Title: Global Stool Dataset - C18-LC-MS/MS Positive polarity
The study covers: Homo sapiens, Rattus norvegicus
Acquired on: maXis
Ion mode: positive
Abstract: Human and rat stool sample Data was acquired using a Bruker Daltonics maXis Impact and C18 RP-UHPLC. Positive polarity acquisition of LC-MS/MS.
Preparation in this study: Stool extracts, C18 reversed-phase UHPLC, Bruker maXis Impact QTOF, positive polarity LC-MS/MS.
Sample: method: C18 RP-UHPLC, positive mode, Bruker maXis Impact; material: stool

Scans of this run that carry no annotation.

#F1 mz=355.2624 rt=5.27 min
{"mz_array": [130.065, 131.067, 144.100, 161.110, 170.029, 175.122, 175.148, 252.140, 290.163, 302.174],
 "intensity_array": [100, 18, 10, 12, 17, 15, 10, 10, 23, 10]}

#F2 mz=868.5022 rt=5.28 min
{"mz_array": [130.086, 133.085, 147.113, 166.089, 299.133, 325.176, 445.245, 459.269, 506.212, 868.503],
 "intensity_array": [2, 3, 2, 2, 2, 2, 2, 2, 2, 100]}

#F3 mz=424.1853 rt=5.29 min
{"mz_array": [138.054, 213.028, 225.100, 227.118, 271.108, 286.127, 287.138, 364.164, 365.168, 424.186],
 "intensity_array": [100, 20, 29, 19, 24, 43, 77, 71, 26, 53]}

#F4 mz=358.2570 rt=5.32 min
{"mz_array": [95.085, 105.071, 119.085, 137.132, 144.101, 151.148, 161.132, 179.145, 281.176, 358.258],
 "intensity_array": [21, 36, 21, 43, 57, 23, 33, 26, 31, 100]}

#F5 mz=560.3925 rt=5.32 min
{"mz_array": [118.086, 130.090, 182.062, 222.155, 250.086, 299.139, 301.156, 315.134, 393.210, 560.394],
 "intensity_array": [7, 5, 5, 5, 5, 6, 7, 5, 6, 100]}

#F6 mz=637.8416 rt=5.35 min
{"mz_array": [120.081, 185.165, 209.087, 226.119, 229.153, 230.155, 333.154, 355.163, 463.197, 635.401],
 "intensity_array": [24, 21, 19, 26, 100, 27, 17, 19, 16, 52]}

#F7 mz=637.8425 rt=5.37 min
{"mz_array": [116.071, 120.081, 180.101, 226.118, 229.155, 230.159, 299.146, 333.161, 635.398, 635.495],
 "intensity_array": [11, 16, 9, 20, 38, 10, 10, 17, 100, 11]}

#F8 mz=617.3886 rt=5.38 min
{"mz_array": [166.097, 229.129, 230.132, 540.006, 581.370, 582.374, 599.377, 600.381, 601.391, 617.390],
 "intensity_array": [8, 34, 3, 4, 11, 4, 34, 9, 3, 100]}

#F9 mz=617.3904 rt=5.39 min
{"mz_array": [166.098, 180.102, 229.129, 230.130, 581.364, 582.371, 599.381, 600.383, 601.387, 617.389],
 "intensity_array": [20, 5, 39, 5, 7, 4, 37, 18, 7, 100]}

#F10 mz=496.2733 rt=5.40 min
{"mz_array": [162.074, 162.111, 182.060, 184.072, 185.080, 210.140, 248.126, 253.195, 299.134, 343.129],
 "intensity_array": [9, 31, 9, 100, 11, 10, 9, 9, 9, 9]}

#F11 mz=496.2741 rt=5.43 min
{"mz_array": [107.082, 162.110, 184.072, 199.146, 213.162, 244.169, 265.092, 337.255, 353.218, 452.264],
 "intensity_array": [27, 32, 100, 30, 28, 21, 20, 43, 22, 22]}

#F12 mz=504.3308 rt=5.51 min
{"mz_array": [115.086, 116.069, 120.078, 147.117, 233.165, 468.305, 486.321, 487.325, 488.335, 504.331],
 "intensity_array": [15, 7, 9, 7, 6, 16, 25, 10, 6, 100]}

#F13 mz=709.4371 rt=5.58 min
{"mz_array": [204.096, 299.142, 319.161, 655.411, 673.415, 674.414, 691.424, 692.434, 693.432, 709.438],
 "intensity_array": [3, 2, 4, 4, 6, 4, 13, 6, 4, 100]}

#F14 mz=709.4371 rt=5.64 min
{"mz_array": [166.086, 299.140, 319.165, 673.418, 674.409, 675.419, 691.425, 706.434, 707.426, 709.436],
 "intensity_array": [5, 5, 5, 5, 5, 5, 19, 10, 6, 100]}

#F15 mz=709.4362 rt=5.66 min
{"mz_array": [293.049, 301.157, 319.162, 414.196, 673.420, 691.420, 692.425, 706.432, 707.422, 709.433],
 "intensity_array": [6, 6, 7, 6, 6, 13, 9, 8, 17, 100]}

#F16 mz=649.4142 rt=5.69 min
{"mz_array": [138.053, 147.111, 186.076, 204.084, 259.140, 337.252, 595.384, 613.394, 631.405, 649.413],
 "intensity_array": [29, 14, 14, 26, 20, 14, 24, 36, 46, 100]}

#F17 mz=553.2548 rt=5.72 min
{"mz_array": [162.113, 244.026, 282.079, 356.123, 374.140, 392.153, 393.154, 550.393, 551.403, 553.251],
 "intensity_array": [82, 76, 36, 56, 53, 100, 41, 35, 93, 95]}

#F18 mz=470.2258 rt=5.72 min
{"mz_array": [227.140, 293.190, 317.227, 323.234, 335.236, 345.142, 353.245, 354.246, 433.202, 451.213],
 "intensity_array": [36, 26, 32, 30, 100, 78, 84, 33, 37, 34]}

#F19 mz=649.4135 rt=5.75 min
{"mz_array": [126.053, 204.087, 259.138, 595.375, 596.390, 613.392, 614.394, 631.404, 632.409, 649.413],
 "intensity_array": [11, 27, 13, 14, 7, 27, 6, 26, 12, 100]}

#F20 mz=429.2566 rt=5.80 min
{"mz_array": [118.085, 133.100, 149.127, 165.089, 237.110, 256.135, 258.116, 304.117, 427.252, 429.255],
 "intensity_array": [33, 13, 11, 47, 11, 13, 11, 12, 15, 100]}

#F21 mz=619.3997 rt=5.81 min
{"mz_array": [166.095, 229.126, 539.997, 565.367, 566.372, 583.378, 584.380, 601.387, 602.390, 619.400],
 "intensity_array": [12, 65, 10, 52, 20, 54, 19, 46, 16, 100]}

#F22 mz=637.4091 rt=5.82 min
{"mz_array": [158.085, 177.111, 229.153, 247.139, 337.246, 495.315, 496.314, 619.401, 635.390, 637.408],
 "intensity_array": [2, 3, 3, 6, 6, 3, 2, 6, 2, 100]}

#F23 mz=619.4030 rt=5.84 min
{"mz_array": [166.096, 229.128, 540.001, 565.371, 566.374, 583.381, 584.383, 601.392, 602.395, 619.402],
 "intensity_array": [12, 54, 16, 52, 20, 47, 21, 34, 18, 100]}

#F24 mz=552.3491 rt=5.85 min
{"mz_array": [97.028, 144.065, 337.250, 338.253, 355.264, 450.296, 471.356, 498.319, 499.319, 552.345],
 "intensity_array": [24, 100, 90, 33, 23, 27, 25, 34, 23, 37]}

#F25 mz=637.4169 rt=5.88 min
{"mz_array": [127.078, 132.080, 133.091, 166.086, 199.147, 270.123, 279.175, 337.247, 635.413, 637.415],
 "intensity_array": [15, 15, 17, 13, 15, 13, 14, 14, 14, 100]}

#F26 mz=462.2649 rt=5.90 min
{"mz_array": [130.049, 148.060, 157.101, 159.112, 223.142, 227.139, 317.222, 335.237, 410.303, 428.312],
 "intensity_array": [79, 41, 31, 29, 30, 40, 58, 100, 36, 32]}

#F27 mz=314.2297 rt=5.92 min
{"mz_array": [109.101, 144.100, 153.127, 157.048, 212.199, 213.201, 227.120, 255.156, 256.159, 314.229],
 "intensity_array": [17, 42, 19, 15, 100, 15, 19, 48, 15, 60]}

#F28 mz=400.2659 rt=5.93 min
{"mz_array": [137.094, 185.128, 203.140, 221.151, 272.125, 273.127, 365.316, 366.301, 383.323, 400.262],
 "intensity_array": [38, 23, 32, 36, 32, 54, 33, 23, 30, 100]}

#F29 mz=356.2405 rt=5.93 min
{"mz_array": [93.068, 107.085, 109.102, 135.114, 145.100, 153.126, 160.118, 196.134, 354.244, 356.244],
 "intensity_array": [53, 39, 35, 53, 34, 100, 32, 35, 44, 44]}

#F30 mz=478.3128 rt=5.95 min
{"mz_array": [182.060, 184.070, 227.138, 281.124, 317.223, 335.236, 353.242, 426.300, 442.293, 460.301],
 "intensity_array": [91, 74, 84, 60, 76, 100, 89, 60, 94, 50]}

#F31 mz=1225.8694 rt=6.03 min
{"mz_array": [337.251, 355.265, 356.267, 373.277, 374.277, 391.284, 392.287, 799.570, 817.582, 818.585],
 "intensity_array": [9, 91, 62, 100, 73, 63, 14, 16, 24, 15]}

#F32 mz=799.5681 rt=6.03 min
{"mz_array": [337.254, 338.255, 353.246, 355.261, 356.265, 371.258, 373.271, 374.277, 389.208, 391.221],
 "intensity_array": [10, 7, 10, 100, 30, 18, 46, 21, 8, 15]}

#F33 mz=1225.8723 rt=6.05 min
{"mz_array": [337.252, 355.265, 356.267, 373.276, 374.278, 391.284, 392.287, 799.571, 817.583, 818.585],
 "intensity_array": [7, 90, 49, 100, 56, 47, 10, 10, 22, 9]}

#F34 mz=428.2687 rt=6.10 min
{"mz_array": [145.101, 147.116, 149.132, 199.145, 213.164, 215.181, 355.262, 356.266, 411.218, 428.271],
 "intensity_array": [26, 18, 14, 14, 31, 15, 100, 37, 16, 15]}

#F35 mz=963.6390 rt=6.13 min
{"mz_array": [337.253, 355.263, 356.266, 357.268, 371.258, 373.272, 374.276, 389.269, 391.283, 407.280],
 "intensity_array": [6, 100, 28, 4, 8, 77, 20, 12, 16, 10]}

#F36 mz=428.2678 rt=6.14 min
{"mz_array": [145.101, 162.111, 182.064, 209.131, 337.248, 353.244, 355.263, 356.265, 411.220, 428.267],
 "intensity_array": [27, 15, 14, 18, 20, 22, 100, 31, 21, 29]}

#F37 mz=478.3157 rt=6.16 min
{"mz_array": [184.071, 199.147, 209.131, 227.144, 235.146, 317.225, 335.236, 336.236, 353.245, 442.296],
 "intensity_array": [34, 27, 36, 37, 21, 27, 100, 35, 31, 36]}

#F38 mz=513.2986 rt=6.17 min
{"mz_array": [119.085, 130.085, 144.101, 189.164, 199.145, 203.179, 243.143, 274.111, 333.204, 513.299],
 "intensity_array": [16, 26, 35, 16, 15, 14, 15, 13, 33, 100]}

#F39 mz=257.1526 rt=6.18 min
{"mz_array": [91.053, 93.070, 103.039, 105.069, 119.085, 144.102, 145.103, 162.112, 163.116, 165.093],
 "intensity_array": [17, 16, 12, 44, 26, 49, 13, 100, 12, 11]}

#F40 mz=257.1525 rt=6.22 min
{"mz_array": [91.052, 103.039, 105.069, 107.050, 119.085, 129.078, 133.063, 144.102, 162.112, 163.113],
 "intensity_array": [12, 14, 34, 13, 16, 14, 23, 58, 100, 14]}

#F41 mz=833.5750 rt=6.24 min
{"mz_array": [335.236, 353.247, 354.251, 355.262, 356.268, 371.258, 372.261, 373.272, 389.267, 431.279],
 "intensity_array": [15, 100, 20, 40, 11, 92, 29, 35, 32, 10]}

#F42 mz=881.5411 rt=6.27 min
{"mz_array": [159.114, 337.250, 353.244, 355.262, 356.264, 371.261, 373.271, 374.273, 389.269, 469.217],
 "intensity_array": [8, 10, 8, 100, 32, 10, 75, 14, 10, 7]}

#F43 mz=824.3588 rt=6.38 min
{"mz_array": [127.038, 145.048, 163.059, 319.225, 325.110, 422.169, 422.670, 665.250, 665.749, 824.358],
 "intensity_array": [42, 100, 86, 46, 28, 76, 48, 45, 24, 60]}

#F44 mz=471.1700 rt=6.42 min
{"mz_array": [111.044, 127.039, 129.054, 145.049, 147.064, 253.194, 309.115, 337.253, 355.261, 356.266],
 "intensity_array": [18, 21, 100, 26, 69, 15, 20, 17, 35, 16]}

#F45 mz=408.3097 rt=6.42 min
{"mz_array": [157.100, 185.131, 199.148, 209.131, 213.164, 227.140, 319.241, 337.251, 338.254, 354.278],
 "intensity_array": [29, 28, 43, 46, 37, 58, 60, 100, 27, 76]}

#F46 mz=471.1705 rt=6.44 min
{"mz_array": [129.054, 145.049, 145.100, 147.065, 159.116, 161.133, 199.147, 253.192, 355.262, 373.277],
 "intensity_array": [78, 21, 21, 100, 17, 17, 18, 18, 48, 17]}

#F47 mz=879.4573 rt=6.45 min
{"mz_array": [129.054, 147.065, 309.118, 337.252, 355.262, 356.266, 373.273, 374.275, 415.319, 433.331],
 "intensity_array": [21, 31, 18, 12, 78, 20, 100, 30, 17, 11]}

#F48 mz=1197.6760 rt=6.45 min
{"mz_array": [129.054, 147.065, 273.096, 309.118, 319.227, 325.111, 355.262, 373.272, 374.276, 465.281],
 "intensity_array": [29, 87, 28, 100, 21, 19, 42, 78, 23, 22]}

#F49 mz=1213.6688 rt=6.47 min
{"mz_array": [145.049, 163.060, 319.225, 325.111, 326.115, 355.261, 356.264, 371.256, 373.272, 374.275],
 "intensity_array": [59, 73, 31, 100, 17, 49, 16, 19, 87, 24]}

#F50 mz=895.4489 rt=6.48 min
{"mz_array": [145.049, 163.059, 325.111, 353.243, 355.263, 356.266, 372.257, 373.271, 374.277, 491.332],
 "intensity_array": [76, 77, 51, 21, 92, 32, 15, 100, 31, 26]}

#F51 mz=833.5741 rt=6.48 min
{"mz_array": [353.245, 354.249, 371.255, 372.260, 373.268, 389.266, 390.271, 407.276, 422.169, 429.261],
 "intensity_array": [81, 16, 100, 25, 13, 42, 14, 16, 7, 8]}

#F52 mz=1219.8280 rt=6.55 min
{"mz_array": [335.237, 353.250, 354.251, 371.260, 372.261, 389.272, 390.273, 795.540, 813.552, 814.555],
 "intensity_array": [44, 93, 63, 84, 31, 100, 72, 17, 41, 32]}

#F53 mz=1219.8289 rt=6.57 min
{"mz_array": [335.237, 353.250, 354.252, 371.260, 372.262, 389.272, 390.273, 407.280, 813.554, 814.557],
 "intensity_array": [30, 88, 44, 77, 21, 100, 53, 26, 33, 28]}

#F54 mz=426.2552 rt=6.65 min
{"mz_array": [197.133, 211.148, 227.144, 245.154, 271.169, 335.237, 353.249, 354.251, 371.259, 409.204],
 "intensity_array": [16, 20, 15, 14, 16, 48, 100, 35, 44, 19]}

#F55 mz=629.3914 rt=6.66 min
{"mz_array": [335.238, 353.249, 371.258, 417.248, 426.255, 426.756, 445.228, 446.234, 463.238, 481.247],
 "intensity_array": [42, 100, 54, 33, 48, 34, 79, 26, 34, 50]}

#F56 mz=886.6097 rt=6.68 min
{"mz_array": [319.243, 337.254, 426.303, 427.305, 428.313, 444.314, 445.318, 462.325, 463.331, 480.334],
 "intensity_array": [11, 29, 100, 35, 11, 61, 15, 36, 10, 29]}

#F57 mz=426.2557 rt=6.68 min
{"mz_array": [227.144, 245.155, 271.171, 297.187, 317.226, 335.239, 353.248, 354.252, 371.260, 409.205],
 "intensity_array": [13, 22, 13, 19, 20, 44, 100, 37, 23, 16]}

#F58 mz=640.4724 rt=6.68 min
{"mz_array": [103.123, 120.082, 250.195, 319.228, 337.254, 353.247, 604.448, 605.453, 622.458, 640.472],
 "intensity_array": [16, 23, 22, 13, 17, 26, 15, 14, 23, 100]}

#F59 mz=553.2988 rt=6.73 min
{"mz_array": [120.081, 166.087, 213.165, 227.145, 248.129, 319.244, 331.192, 337.255, 502.335, 553.298],
 "intensity_array": [45, 93, 17, 14, 17, 41, 14, 100, 72, 54]}

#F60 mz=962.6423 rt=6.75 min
{"mz_array": [166.087, 319.244, 337.255, 502.336, 503.338, 520.346, 521.349, 538.356, 556.367, 557.369],
 "intensity_array": [26, 8, 30, 100, 41, 51, 17, 20, 23, 7]}

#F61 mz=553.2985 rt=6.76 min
{"mz_array": [120.082, 166.088, 209.134, 213.165, 227.145, 248.129, 319.244, 337.254, 502.335, 553.296],
 "intensity_array": [54, 100, 21, 17, 22, 15, 44, 76, 59, 36]}

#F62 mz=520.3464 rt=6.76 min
{"mz_array": [129.068, 130.051, 147.077, 148.083, 337.258, 339.271, 340.276, 468.349, 485.340, 486.346],
 "intensity_array": [47, 100, 67, 46, 96, 55, 45, 50, 79, 45]}

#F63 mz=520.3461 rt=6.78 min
{"mz_array": [129.067, 130.049, 147.078, 161.133, 166.085, 227.142, 321.266, 337.252, 339.269, 485.341],
 "intensity_array": [37, 71, 100, 39, 42, 53, 40, 35, 46, 67]}

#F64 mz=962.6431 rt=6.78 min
{"mz_array": [166.087, 337.254, 502.334, 503.339, 504.338, 520.346, 521.348, 538.357, 556.367, 557.370],
 "intensity_array": [28, 25, 100, 44, 10, 44, 15, 20, 26, 9]}

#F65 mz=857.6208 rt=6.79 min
{"mz_array": [323.238, 341.249, 353.250, 355.264, 359.261, 360.264, 371.259, 379.299, 415.325, 451.342],
 "intensity_array": [21, 71, 28, 21, 100, 24, 31, 23, 27, 26]}

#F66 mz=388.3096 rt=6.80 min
{"mz_array": [144.103, 145.102, 191.181, 197.134, 209.191, 311.224, 335.239, 353.250, 354.250, 388.309],
 "intensity_array": [18, 16, 18, 17, 21, 45, 34, 43, 19, 100]}

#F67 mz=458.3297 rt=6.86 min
{"mz_array": [130.064, 145.101, 162.114, 173.136, 230.142, 239.153, 337.250, 385.311, 386.316, 449.815],
 "intensity_array": [20, 25, 100, 21, 21, 22, 20, 73, 26, 20]}

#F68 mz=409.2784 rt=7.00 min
{"mz_array": [114.066, 145.102, 169.102, 183.116, 187.116, 199.149, 263.084, 281.094, 353.249, 355.264],
 "intensity_array": [100, 32, 29, 27, 26, 38, 95, 24, 35, 57]}

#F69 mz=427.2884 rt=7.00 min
{"mz_array": [145.103, 159.120, 199.148, 335.239, 336.243, 353.251, 354.255, 371.260, 372.262, 373.270],
 "intensity_array": [32, 41, 51, 40, 33, 36, 42, 100, 83, 43]}

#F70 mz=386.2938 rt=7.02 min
{"mz_array": [145.102, 159.118, 173.134, 197.133, 211.150, 259.171, 335.239, 353.250, 371.262, 386.293],
 "intensity_array": [39, 38, 25, 36, 22, 26, 50, 100, 77, 47]}

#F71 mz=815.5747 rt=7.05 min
{"mz_array": [245.156, 319.245, 337.256, 355.269, 356.271, 357.273, 371.262, 373.279, 374.281, 391.288],
 "intensity_array": [3, 2, 5, 100, 27, 2, 3, 71, 17, 2]}

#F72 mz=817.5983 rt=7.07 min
{"mz_array": [245.156, 319.245, 337.256, 355.272, 356.272, 357.273, 373.281, 374.282, 375.284, 391.289],
 "intensity_array": [11, 8, 20, 100, 96, 14, 98, 65, 8, 8]}

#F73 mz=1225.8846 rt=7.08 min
{"mz_array": [355.270, 356.271, 373.281, 374.282, 391.289, 799.581, 800.583, 817.594, 818.597, 819.598],
 "intensity_array": [85, 48, 100, 80, 21, 20, 11, 42, 31, 11]}

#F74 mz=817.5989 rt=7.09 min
{"mz_array": [245.156, 337.256, 355.273, 355.890, 356.272, 357.273, 373.281, 374.282, 375.283, 391.288],
 "intensity_array": [16, 27, 100, 11, 98, 18, 100, 78, 11, 11]}

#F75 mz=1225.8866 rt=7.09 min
{"mz_array": [355.270, 356.271, 373.282, 374.283, 375.284, 391.288, 799.581, 817.593, 818.597, 819.597],
 "intensity_array": [86, 54, 100, 83, 13, 26, 28, 46, 34, 12]}

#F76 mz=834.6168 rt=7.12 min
{"mz_array": [337.255, 355.267, 356.270, 373.278, 374.281, 375.283, 391.288, 426.326, 427.329, 431.281],
 "intensity_array": [4, 100, 24, 91, 21, 3, 8, 27, 6, 15]}

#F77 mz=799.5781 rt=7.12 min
{"mz_array": [355.265, 356.267, 357.274, 371.258, 373.276, 391.251, 391.283, 393.265, 394.296, 395.278],
 "intensity_array": [100, 17, 14, 7, 32, 8, 7, 12, 8, 7]}

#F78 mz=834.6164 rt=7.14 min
{"mz_array": [337.255, 355.267, 356.270, 373.278, 374.281, 375.284, 391.288, 426.325, 427.328, 431.280],
 "intensity_array": [4, 100, 26, 93, 21, 3, 9, 28, 7, 15]}

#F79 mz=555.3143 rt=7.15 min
{"mz_array": [130.087, 133.103, 144.103, 183.067, 189.164, 203.180, 231.175, 274.115, 333.210, 555.314],
 "intensity_array": [13, 7, 14, 10, 10, 12, 8, 8, 23, 100]}

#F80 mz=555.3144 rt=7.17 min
{"mz_array": [119.087, 130.088, 133.103, 144.103, 183.067, 189.166, 203.181, 274.114, 333.208, 555.314],
 "intensity_array": [12, 21, 13, 23, 11, 20, 10, 12, 30, 100]}

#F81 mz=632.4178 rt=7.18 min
{"mz_array": [355.266, 356.269, 357.274, 373.277, 374.281, 429.233, 447.245, 448.248, 465.256, 466.260],
 "intensity_array": [100, 26, 5, 12, 6, 4, 28, 8, 40, 11]}

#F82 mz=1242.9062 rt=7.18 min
{"mz_array": [355.266, 356.270, 373.277, 374.280, 391.287, 426.326, 427.328, 431.281, 817.589, 818.591],
 "intensity_array": [52, 13, 100, 27, 14, 93, 25, 20, 44, 24]}

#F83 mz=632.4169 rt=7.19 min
{"mz_array": [337.253, 355.266, 356.269, 357.271, 373.277, 429.235, 447.245, 448.249, 465.255, 466.259],
 "intensity_array": [6, 100, 30, 6, 13, 8, 35, 7, 43, 13]}

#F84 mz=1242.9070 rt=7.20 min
{"mz_array": [355.266, 356.269, 373.277, 374.281, 391.287, 426.325, 427.327, 431.281, 817.589, 818.592],
 "intensity_array": [48, 12, 100, 25, 14, 90, 22, 22, 38, 19]}

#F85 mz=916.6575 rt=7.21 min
{"mz_array": [337.255, 338.259, 454.334, 455.337, 472.344, 473.347, 490.356, 491.357, 508.368, 509.370],
 "intensity_array": [23, 6, 100, 34, 62, 23, 33, 13, 41, 16]}

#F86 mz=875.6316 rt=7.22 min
{"mz_array": [355.266, 356.269, 373.277, 374.280, 395.297, 413.309, 414.312, 415.314, 431.319, 432.322],
 "intensity_array": [36, 10, 30, 6, 6, 100, 29, 5, 77, 19]}

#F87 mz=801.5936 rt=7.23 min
{"mz_array": [213.165, 245.155, 319.245, 337.255, 355.266, 356.269, 357.274, 373.277, 374.280, 375.282],
 "intensity_array": [2, 3, 2, 6, 100, 27, 6, 38, 10, 2]}

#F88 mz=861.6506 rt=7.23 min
{"mz_array": [355.266, 356.269, 373.276, 381.318, 382.322, 399.329, 400.331, 413.308, 417.339, 418.343],
 "intensity_array": [43, 13, 30, 71, 22, 100, 26, 17, 77, 27]}

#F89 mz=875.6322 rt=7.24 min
{"mz_array": [355.266, 356.269, 373.277, 374.279, 395.297, 413.309, 414.312, 415.315, 431.319, 432.322],
 "intensity_array": [35, 8, 25, 5, 6, 100, 26, 4, 66, 18]}

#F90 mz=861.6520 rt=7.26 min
{"mz_array": [355.266, 356.269, 363.308, 373.277, 381.318, 382.321, 399.329, 400.332, 417.339, 418.343],
 "intensity_array": [50, 12, 11, 33, 74, 21, 100, 27, 72, 19]}

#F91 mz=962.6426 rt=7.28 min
{"mz_array": [166.088, 335.238, 500.319, 518.331, 519.334, 536.341, 537.344, 538.347, 554.352, 555.355],
 "intensity_array": [26, 31, 22, 48, 18, 100, 38, 10, 65, 25]}

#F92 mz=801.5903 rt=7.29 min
{"mz_array": [213.165, 245.155, 319.245, 337.255, 355.266, 356.270, 357.274, 373.277, 374.280, 375.281],
 "intensity_array": [2, 3, 2, 6, 100, 26, 5, 47, 13, 2]}

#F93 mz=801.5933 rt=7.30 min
{"mz_array": [213.165, 245.155, 319.244, 337.254, 355.267, 356.269, 357.273, 373.277, 374.280, 375.281],
 "intensity_array": [2, 3, 2, 5, 100, 29, 4, 43, 11, 2]}

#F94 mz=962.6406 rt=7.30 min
{"mz_array": [166.087, 335.239, 500.320, 518.329, 519.331, 536.340, 537.343, 538.347, 554.352, 555.354],
 "intensity_array": [27, 25, 14, 48, 15, 100, 37, 8, 51, 25]}

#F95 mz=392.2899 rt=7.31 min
{"mz_array": [105.071, 119.086, 133.102, 145.101, 147.117, 159.117, 161.133, 213.164, 355.265, 356.268],
 "intensity_array": [18, 20, 18, 21, 23, 25, 17, 43, 100, 32]}

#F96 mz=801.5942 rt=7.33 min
{"mz_array": [213.165, 245.155, 319.243, 337.255, 355.267, 356.269, 357.274, 373.277, 374.279, 375.281],
 "intensity_array": [2, 3, 2, 5, 100, 23, 4, 41, 10, 1]}

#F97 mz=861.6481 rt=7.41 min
{"mz_array": [325.255, 343.265, 355.265, 357.280, 399.326, 413.308, 414.312, 417.338, 431.316, 432.320],
 "intensity_array": [23, 23, 14, 12, 16, 100, 31, 13, 54, 19]}

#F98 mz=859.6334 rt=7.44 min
{"mz_array": [325.255, 343.265, 355.266, 381.316, 399.329, 413.308, 414.310, 417.337, 431.317, 432.322],
 "intensity_array": [13, 13, 17, 13, 9, 100, 30, 8, 36, 12]}

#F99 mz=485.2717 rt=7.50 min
{"mz_array": [102.092, 103.040, 162.114, 163.117, 324.165, 342.176, 413.306, 414.309, 426.197, 427.199],
 "intensity_array": [2, 5, 100, 10, 7, 4, 5, 2, 12, 2]}

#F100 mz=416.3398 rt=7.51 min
{"mz_array": [130.066, 135.118, 144.103, 161.133, 215.183, 219.214, 289.156, 339.256, 357.279, 416.340],
 "intensity_array": [23, 10, 18, 8, 7, 7, 17, 21, 7, 100]}
